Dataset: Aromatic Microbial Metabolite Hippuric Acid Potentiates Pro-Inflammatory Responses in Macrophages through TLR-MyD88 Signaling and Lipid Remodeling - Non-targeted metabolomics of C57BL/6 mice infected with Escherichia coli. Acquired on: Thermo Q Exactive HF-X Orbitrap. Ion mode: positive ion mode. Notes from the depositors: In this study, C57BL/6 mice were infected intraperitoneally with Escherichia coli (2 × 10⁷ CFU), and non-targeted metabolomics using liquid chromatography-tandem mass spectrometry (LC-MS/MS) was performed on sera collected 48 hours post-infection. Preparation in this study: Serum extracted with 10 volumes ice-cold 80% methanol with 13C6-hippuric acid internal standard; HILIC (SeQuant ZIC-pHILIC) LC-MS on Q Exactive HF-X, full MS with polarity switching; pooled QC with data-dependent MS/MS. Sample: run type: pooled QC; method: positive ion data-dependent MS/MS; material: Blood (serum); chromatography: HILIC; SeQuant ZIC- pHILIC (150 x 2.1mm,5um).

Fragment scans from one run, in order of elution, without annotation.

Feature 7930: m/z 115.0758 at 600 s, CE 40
BEGIN PEAKS
> 69.070 999
> 70.065 613
> 70.074 467
> 72.081 532
> 74.938 781
> 80.058 833
> 98.060 979
END PEAKS

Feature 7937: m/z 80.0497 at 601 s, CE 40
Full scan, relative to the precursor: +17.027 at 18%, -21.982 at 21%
BEGIN PEAKS
> 53.039 27
> 80.050 999
END PEAKS

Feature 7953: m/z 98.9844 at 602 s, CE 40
BEGIN PEAKS
> 71.049 36
> 81.045 22
> 82.029 47
> 98.984 999
END PEAKS

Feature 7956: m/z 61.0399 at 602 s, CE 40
BEGIN PEAKS
> 52.356 10
> 61.040 999
END PEAKS

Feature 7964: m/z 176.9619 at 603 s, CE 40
BEGIN PEAKS
> 65.039 16
> 71.069 13
> 78.985 23
> 78.994 20
> 96.996 41
> 97.005 24
> 98.984 302
> 114.075 14
> 121.029 72
> 121.040 21
> 121.102 14
> 131.086 12
> 148.043 13
> 149.024 889
> 158.961 999
> 159.081 19
> 160.081 30
> 176.962 417
END PEAKS

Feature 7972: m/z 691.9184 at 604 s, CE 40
BEGIN PEAKS
> 524.531 679
> 558.682 999
> 564.009 763
> 621.501 837
> 633.672 803
> 635.937 980
> 636.061 750
> 636.189 775
> 668.492 724
> 687.505 775
> 689.320 843
> 689.976 901
END PEAKS

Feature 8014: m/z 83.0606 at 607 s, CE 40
BEGIN PEAKS
> 55.055 132
> 83.061 999
END PEAKS

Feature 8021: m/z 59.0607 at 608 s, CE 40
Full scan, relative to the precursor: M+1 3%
BEGIN PEAKS
> 55.054 6
> 59.061 999
END PEAKS

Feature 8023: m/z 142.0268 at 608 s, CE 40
BEGIN PEAKS
> 52.282 929
> 55.479 755
> 60.996 999
> 80.662 922
> 92.144 930
> 124.497 824
END PEAKS

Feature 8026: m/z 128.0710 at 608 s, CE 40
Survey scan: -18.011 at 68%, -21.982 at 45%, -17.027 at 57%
BEGIN PEAKS
> 81.086 147
> 82.065 999
> 128.071 574
END PEAKS

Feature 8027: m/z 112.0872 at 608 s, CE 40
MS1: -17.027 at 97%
BEGIN PEAKS
> 67.054 206
> 95.061 999
> 112.088 337
END PEAKS

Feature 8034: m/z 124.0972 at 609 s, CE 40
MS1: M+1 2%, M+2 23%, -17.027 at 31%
BEGIN PEAKS
> 99.981 999
END PEAKS
